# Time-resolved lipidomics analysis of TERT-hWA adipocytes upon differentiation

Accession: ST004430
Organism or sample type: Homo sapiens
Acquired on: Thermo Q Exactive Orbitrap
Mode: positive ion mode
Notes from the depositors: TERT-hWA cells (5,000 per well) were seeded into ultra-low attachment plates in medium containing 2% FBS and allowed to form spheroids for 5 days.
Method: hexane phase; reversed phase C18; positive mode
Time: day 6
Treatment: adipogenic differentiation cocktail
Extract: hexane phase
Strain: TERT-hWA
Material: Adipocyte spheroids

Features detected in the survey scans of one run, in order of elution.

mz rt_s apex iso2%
420.290 453 2.0e5 -
459.254 453 1.3e5 -
640.834 453 6.7e4 -
536.803 453 5.6e4 -
350.218 453 5.1e4 -
309.283 453 2.8e4 -
604.791 456 5.3e4 -
421.310 458 2.4e5 -
563.822 458 4.5e4 -
486.798 458 4.0e4 -
541.451 458 3.8e4 -
271.190 458 3.3e4 -
472.438 461 1.9e5 -
444.405 461 1.7e5 -
427.380 461 1.1e5 -
724.507 461 7.4e4 -
430.390 461 4.6e4 -
334.837 461 4.3e4 -
352.233 461 4.2e4 -
489.876 461 3.6e4 -
742.763 461 3.2e4 -
974.814 461 2.9e4 -
340.358 464 1.7e5 -
492.443 464 9.4e4 -
493.370 464 7.8e4 -
698.792 464 5.5e4 -
834.766 464 4.0e4 -
385.873 464 3.7e4 -
399.251 464 3.5e4 -
259.206 464 3.2e4 -
929.685 466 2.6e5 17
300.896 466 2.4e5 -
307.190 466 1.7e5 -
521.440 466 1.1e5 -
580.437 466 1.0e5 -
572.848 466 8.6e4 -
893.686 466 7.9e4 -
360.851 466 5.2e4 -
373.070 466 4.0e4 -
377.327 466 3.3e4 -
281.211 466 2.9e4 -
426.314 469 2.1e5 -
427.847 469 4.9e4 -
406.244 469 3.8e4 -
468.890 469 3.7e4 -
508.858 469 3.6e4 -
544.437 472 1.2e5 -
562.484 472 6.8e4 -
708.821 472 5.3e4 -
442.390 472 3.7e4 -
302.233 472 3.2e4 -
326.269 472 3.1e4 -
421.889 474 3.9e4 -
688.764 474 3.1e4 -
873.623 477 4.2e4 -
348.239 477 3.5e4 -
368.872 477 3.2e4 -
463.319 480 1.2e5 -
352.358 480 7.4e4 -
448.437 480 6.5e4 -
317.886 482 3.1e4 -
461.307 485 1.6e5 -
558.359 485 1.4e5 -
310.223 485 4.1e4 -
360.238 485 3.5e4 -
592.552 488 4.9e4 -
628.195 488 2.9e4 -
316.176 488 2.8e4 -
283.190 488 2.8e4 -
332.244 488 2.7e4 -
272.945 488 2.6e4 -
492.386 490 7.4e4 -
381.189 490 3.1e4 -
299.259 490 3.0e4 -
902.753 490 2.6e4 -
521.382 493 2.7e5 -
722.492 493 2.0e5 -
544.458 493 1.9e5 -
571.379 493 1.2e5 -
537.356 493 8.8e4 -
405.334 496 4.0e4 -
830.809 496 3.1e4 -
330.264 496 2.9e4 -
490.393 498 2.2e5 -
475.379 498 1.7e5 -
393.340 498 8.3e4 -
462.147 498 6.1e4 -
631.809 498 3.8e4 -
375.067 498 3.6e4 -
336.238 498 3.6e4 -
282.835 498 3.4e4 -
283.116 498 2.9e4 -
359.859 498 2.6e4 -
467.317 501 2.3e5 -
654.248 501 1.7e5 43
445.335 501 5.2e4 -
483.291 501 4.5e4 -
371.101 501 4.0e4 -
513.336 501 3.9e4 -
309.131 501 2.9e4 -
297.169 501 2.7e4 -
309.168 501 2.6e4 -
497.361 504 1.9e5 -
560.424 504 3.1e4 -
585.359 506 9.3e4 -
434.306 506 6.4e4 -
578.374 506 5.1e4 -
431.238 506 3.6e4 -
808.754 506 2.7e4 -
513.301 509 2.0e5 -
558.359 509 1.2e5 -
404.265 509 3.5e4 -
569.364 512 2.7e5 -
592.437 512 2.3e5 -
535.283 512 1.2e5 -
332.332 512 6.5e4 -
696.476 512 5.6e4 -
272.222 512 4.5e4 -
569.386 514 1.6e5 -
564.430 514 1.2e5 -
724.508 514 1.1e5 -
679.450 514 4.9e4 -
258.170 514 3.7e4 -
701.432 514 3.7e4 -
974.816 514 3.2e4 -
418.810 514 3.0e4 -
330.170 514 2.8e4 -
258.207 517 3.6e4 -
330.301 517 2.8e4 -
461.306 519 1.2e5 -
548.526 519 6.8e4 -
281.137 519 3.5e4 -
677.470 522 1.4e5 -
271.033 522 6.6e4 -
322.296 522 3.0e4 -
344.207 522 2.7e4 -
722.529 525 1.6e5 -
394.405 525 7.2e4 -
404.410 525 6.1e4 -
283.176 525 2.9e4 -
259.206 525 2.8e4 -
330.192 527 2.5e4 -
1194.821 530 2.3e5 41
609.396 533 1.3e5 -
481.474 533 6.4e4 -
511.377 533 5.3e4 -
489.395 533 4.0e4 -
534.453 533 3.8e4 -
844.795 533 3.1e4 -
383.331 536 6.4e4 -
654.454 536 4.6e4 -
420.260 536 3.3e4 -
309.284 536 3.0e4 -
378.322 536 2.7e4 -
460.307 536 2.5e4 -
422.343 538 1.7e5 -
662.479 538 1.2e5 -
260.186 538 5.3e4 -
625.850 538 3.2e4 -
324.275 538 2.9e4 -
688.764 541 3.2e4 -
328.249 541 2.6e4 -
499.290 544 5.4e4 -
494.335 544 3.3e4 -
733.447 547 9.1e4 -
888.766 547 3.3e4 -
631.810 547 3.0e4 -
276.217 549 3.4e4 -
427.246 549 3.1e4 -
276.181 549 3.0e4 -
311.184 549 2.8e4 -
700.495 552 8.3e4 -
293.196 552 4.7e4 -
257.100 552 3.2e4 -
352.248 552 3.0e4 -
295.116 552 2.9e4 -
359.859 552 2.8e4 -
439.873 552 2.8e4 -
845.800 552 2.7e4 -
652.450 555 2.7e5 -
607.392 555 1.3e5 -
624.419 555 1.3e5 -
629.374 555 1.2e5 -
304.176 555 4.7e4 -
699.797 555 2.9e4 -
253.216 555 2.7e4 -
604.401 557 1.3e5 -
504.500 557 6.5e4 -
283.116 557 2.9e4 -
614.458 560 2.7e5 -
631.497 560 1.9e5 -
346.347 560 3.9e4 -
760.609 560 3.8e4 -
713.457 563 1.3e5 -
575.409 563 1.0e5 -
582.864 563 2.8e4 -
554.479 566 2.2e5 -
760.202 566 2.0e5 60
283.226 566 3.5e4 -
702.537 566 3.5e4 -
